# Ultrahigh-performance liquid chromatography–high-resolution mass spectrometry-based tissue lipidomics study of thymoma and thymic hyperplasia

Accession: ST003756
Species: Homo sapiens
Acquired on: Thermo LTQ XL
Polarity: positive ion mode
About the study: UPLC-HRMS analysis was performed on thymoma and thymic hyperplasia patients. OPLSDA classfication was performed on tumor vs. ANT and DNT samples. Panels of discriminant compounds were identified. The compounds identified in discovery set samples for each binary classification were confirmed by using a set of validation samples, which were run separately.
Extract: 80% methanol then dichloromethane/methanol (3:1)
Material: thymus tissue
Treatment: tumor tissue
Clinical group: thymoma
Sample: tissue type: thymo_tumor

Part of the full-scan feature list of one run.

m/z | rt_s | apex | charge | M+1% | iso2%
752.540 | 433 | 1.6e4 | - | - | -
764.673 | 433 | 1.4e4 | - | - | -
760.026 | 433 | 1.3e4 | - | - | -
758.416 | 433 | 6.6e4 | 1 | 47 | 17
759.442 | 433 | 4.4e4 | - | - | -
758.811 | 433 | 3.3e4 | 2 | 58 | -
784.472 | 433 | 2.5e4 | 1 | 66 | -
758.189 | 433 | 2.3e4 | - | - | -
758.978 | 433 | 2.3e4 | 3 | 81 | -
758.963 | 433 | 2.2e4 | - | - | -
759.907 | 433 | 2.1e4 | 2 | 55 | -
198.729 | 433 | 2.1e4 | - | - | -
759.816 | 433 | 1.8e4 | - | - | -
759.995 | 433 | 1.2e4 | - | - | -
820.581 | 434 | 6.0e4 | 1 | 47 | -
758.337 | 434 | 3.2e4 | 2 | 96 | -
758.252 | 434 | 3.1e4 | - | - | -
758.321 | 434 | 2.9e4 | 1 | 64 | -
758.298 | 434 | 2.6e4 | 2 | 112 | -
758.903 | 434 | 2.4e4 | - | - | -
198.726 | 434 | 1.6e4 | - | - | -
759.978 | 434 | 1.5e4 | 2 | 132 | -
760.791 | 434 | 1.3e4 | 2 | 99 | -
241.415 | 434 | 1.1e4 | - | - | -
196.852 | 435 | 4.9e4 | - | - | -
784.496 | 435 | 2.6e4 | 1 | 60 | -
758.764 | 435 | 2.6e4 | - | - | -
618.010 | 435 | 1.7e4 | - | - | -
758.084 | 435 | 1.5e4 | - | - | -
1198.849 | 435 | 1.2e4 | - | - | -
785.719 | 436 | 1.7e4 | - | - | -
192.984 | 436 | 1.5e4 | - | - | -
760.255 | 436 | 1.3e4 | - | - | -
784.535 | 437 | 7.9e4 | 1 | 49 | -
171.352 | 437 | 3.0e4 | - | - | -
171.464 | 437 | 3.0e4 | - | - | -
192.855 | 437 | 2.9e4 | - | - | -
784.424 | 437 | 2.8e4 | 1 | 45 | -
784.446 | 437 | 2.8e4 | - | - | -
794.922 | 437 | 2.2e4 | - | - | -
785.428 | 437 | 1.7e4 | - | - | -
784.350 | 437 | 1.7e4 | 3 | 218 | -
794.605 | 437 | 1.6e4 | - | - | -
718.592 | 437 | 1.6e4 | - | - | -
785.415 | 437 | 1.3e4 | 3 | 138 | -
784.649 | 438 | 8.7e4 | 1 | 47 | -
785.547 | 438 | 7.8e4 | 1 | 31 | -
784.502 | 438 | 6.5e4 | 1 | 54 | -
785.684 | 438 | 1.9e4 | - | - | -
785.732 | 438 | 1.7e4 | - | - | -
742.576 | 438 | 1.3e4 | - | - | -
192.977 | 438 | 1.2e4 | - | - | -
736.584 | 438 | 1.2e4 | - | - | -
784.524 | 439 | 9.5e4 | 1 | 45 | -
784.632 | 439 | 8.4e4 | 1 | 45 | -
788.592 | 439 | 4.8e4 | - | - | -
758.836 | 439 | 2.0e4 | - | - | -
758.859 | 439 | 1.8e4 | - | - | -
785.624 | 440 | 1.1e5 | 1 | 28 | -
784.641 | 440 | 7.7e4 | 1 | 49 | -
196.856 | 440 | 4.1e4 | - | - | -
784.434 | 440 | 2.9e4 | 3 | 75 | -
793.607 | 440 | 2.9e4 | - | - | -
198.738 | 440 | 2.6e4 | - | - | -
786.563 | 440 | 2.6e4 | - | - | -
740.557 | 440 | 2.2e4 | - | - | -
794.942 | 440 | 1.7e4 | - | - | -
784.859 | 440 | 1.6e4 | - | - | -
784.300 | 440 | 1.6e4 | 2 | 100 | -
787.141 | 440 | 1.2e4 | - | - | -
784.253 | 440 | 1.2e4 | - | - | -
784.674 | 440 | 5.6e4 | 1 | 45 | -
785.634 | 440 | 4.2e4 | - | - | -
784.488 | 440 | 4.1e4 | 1 | 50 | -
690.505 | 440 | 3.2e4 | - | - | -
785.698 | 440 | 1.8e4 | - | - | -
784.790 | 440 | 1.7e4 | - | - | -
784.355 | 440 | 1.4e4 | 3 | 201 | -
758.609 | 441 | 1.2e5 | - | - | -
784.380 | 441 | 1.9e4 | - | - | -
784.830 | 441 | 1.7e4 | - | - | -
784.782 | 441 | 1.5e4 | - | - | -
784.446 | 442 | 2.6e4 | 1 | 52 | -
784.908 | 442 | 1.5e4 | - | - | -
784.995 | 442 | 1.3e4 | - | - | -
784.512 | 443 | 6.2e4 | 1 | 47 | -
784.656 | 443 | 6.1e4 | - | - | -
198.734 | 443 | 2.2e4 | - | - | -
740.493 | 444 | 1.9e4 | - | - | -
740.547 | 444 | 1.8e4 | - | - | -
910.630 | 444 | 1.4e4 | 1 | 50 | -
842.622 | 444 | 1.4e4 | - | - | -
522.595 | 445 | 1.3e4 | - | - | -
429.151 | 445 | 1.3e4 | - | - | -
760.597 | 446 | 1.7e4 | - | - | -
115.122 | 446 | 1.2e4 | - | - | -
145.169 | 446 | 1.1e4 | - | - | -
758.502 | 447 | 3.1e4 | - | - | -
781.620 | 447 | 1.8e4 | 1 | 57 | -
691.508 | 447 | 1.2e4 | - | - | -
526.290 | 448 | 2.2e4 | 1 | 30 | -
632.522 | 448 | 1.6e4 | 1 | 62 | -
690.541 | 448 | 1.1e4 | - | - | -
806.565 | 449 | 8.2e4 | 1 | 48 | -
766.507 | 449 | 1.8e4 | - | - | -
116.070 | 449 | 1.4e4 | - | - | -
766.586 | 449 | 1.3e4 | - | - | -
811.568 | 449 | 1.2e4 | - | - | -
811.633 | 450 | 1.6e4 | - | - | -
792.608 | 450 | 1.4e4 | - | - | -
196.858 | 451 | 2.8e4 | - | - | -
104.070 | 451 | 1.3e4 | - | - | -
887.562 | 452 | 3.0e4 | 1 | 53 | -
627.532 | 452 | 2.0e4 | - | - | -
759.546 | 452 | 1.9e4 | - | - | -
625.488 | 452 | 1.1e4 | - | - | -
100.623 | 453 | 1.2e5 | - | - | -
812.625 | 453 | 2.0e4 | - | - | -
100.734 | 453 | 1.7e4 | - | - | -
808.539 | 453 | 1.6e4 | - | - | -
818.631 | 453 | 1.3e4 | - | - | -
930.603 | 454 | 8.4e4 | 1 | 53 | -
524.502 | 454 | 6.1e4 | 1 | 27 | -
932.618 | 454 | 5.1e4 | 1 | 55 | 20
808.556 | 454 | 1.9e4 | - | - | -
116.143 | 455 | 1.3e4 | - | - | -
904.561 | 456 | 3.2e4 | - | - | -
844.617 | 457 | 2.7e4 | 1 | 52 | -
808.618 | 458 | 2.1e4 | 1 | 58 | -
904.546 | 458 | 1.6e4 | - | - | -
784.650 | 458 | 1.0e5 | - | - | -
784.529 | 458 | 8.1e4 | 1 | 69 | 21
784.673 | 458 | 5.7e4 | 1 | 48 | -
808.546 | 458 | 2.0e4 | 1 | 52 | -
784.932 | 458 | 1.4e4 | - | - | -
784.537 | 459 | 1.1e5 | 1 | 49 | 26
784.506 | 459 | 6.0e4 | 1 | 54 | 17
750.533 | 459 | 2.9e4 | 1 | 33 | -
273.493 | 459 | 2.4e4 | - | - | -
900.550 | 459 | 2.2e4 | - | - | -
198.739 | 459 | 1.9e4 | - | - | -
784.295 | 459 | 1.6e4 | 1 | 71 | -
808.629 | 459 | 1.5e4 | - | - | -
785.868 | 459 | 1.4e4 | - | - | -
784.992 | 459 | 1.3e4 | - | - | -
784.940 | 459 | 1.3e4 | - | - | -
785.101 | 459 | 1.2e4 | 3 | 187 | -
784.194 | 459 | 1.2e4 | - | - | -
785.043 | 459 | 1.2e4 | 3 | 111 | -
784.724 | 460 | 3.7e4 | 1 | 40 | -
784.873 | 460 | 2.5e4 | 2 | 53 | -
784.288 | 460 | 2.2e4 | 2 | 114 | -
784.263 | 460 | 2.2e4 | 2 | 121 | -
784.307 | 460 | 2.0e4 | 2 | 144 | -
784.840 | 460 | 1.7e4 | 2 | 64 | -
784.248 | 460 | 1.5e4 | 1 | 79 | -
784.235 | 460 | 1.4e4 | 1 | 79 | -
784.975 | 460 | 1.4e4 | 3 | 83 | -
784.948 | 460 | 1.3e4 | - | - | -
785.687 | 461 | 2.9e4 | 1 | 54 | -
811.580 | 461 | 2.7e4 | - | - | -
785.726 | 461 | 2.4e4 | 1 | 34 | -
784.353 | 461 | 2.1e4 | 1 | 63 | -
785.709 | 461 | 1.9e4 | - | - | -
784.908 | 461 | 1.5e4 | 3 | 85 | -
819.567 | 461 | 1.5e4 | - | - | -
786.492 | 461 | 1.3e4 | 3 | 81 | -
785.807 | 461 | 1.2e4 | - | - | -
785.521 | 462 | 5.9e4 | 1 | 30 | -
196.149 | 462 | 5.3e4 | 2 | 14 | -
196.855 | 462 | 4.1e4 | - | - | -
719.595 | 462 | 3.5e4 | - | - | -
198.737 | 462 | 2.4e4 | - | - | -
196.399 | 462 | 2.2e4 | - | - | -
196.274 | 462 | 2.1e4 | 2 | 42 | -
794.937 | 462 | 1.9e4 | - | - | -
784.865 | 462 | 1.8e4 | 2 | 74 | -
784.340 | 462 | 1.7e4 | 2 | 127 | -
784.278 | 462 | 1.6e4 | - | - | -
787.142 | 462 | 1.5e4 | - | - | -
617.978 | 462 | 1.2e4 | - | - | -
174.243 | 462 | 1.1e4 | - | - | -
784.372 | 463 | 2.3e4 | 3 | 173 | -
784.381 | 463 | 1.7e4 | 2 | 135 | -
785.787 | 463 | 1.5e4 | - | - | -
719.530 | 463 | 1.5e4 | - | - | -
784.315 | 463 | 1.5e4 | 2 | 135 | -
785.026 | 463 | 1.5e4 | 3 | 90 | -
784.249 | 463 | 1.3e4 | - | - | -
784.631 | 464 | 1.0e5 | 1 | 53 | 15
784.682 | 464 | 4.9e4 | - | - | -
784.391 | 464 | 2.7e4 | 3 | 92 | -
785.480 | 464 | 2.7e4 | - | - | -
785.466 | 464 | 2.1e4 | - | - | -
785.498 | 464 | 2.1e4 | - | - | -
785.120 | 464 | 1.5e4 | 3 | 96 | -
965.588 | 464 | 1.4e4 | - | - | -
784.698 | 465 | 4.7e4 | 1 | 49 | -
784.417 | 465 | 2.8e4 | 3 | 78 | -
784.899 | 465 | 1.9e4 | 2 | 76 | -
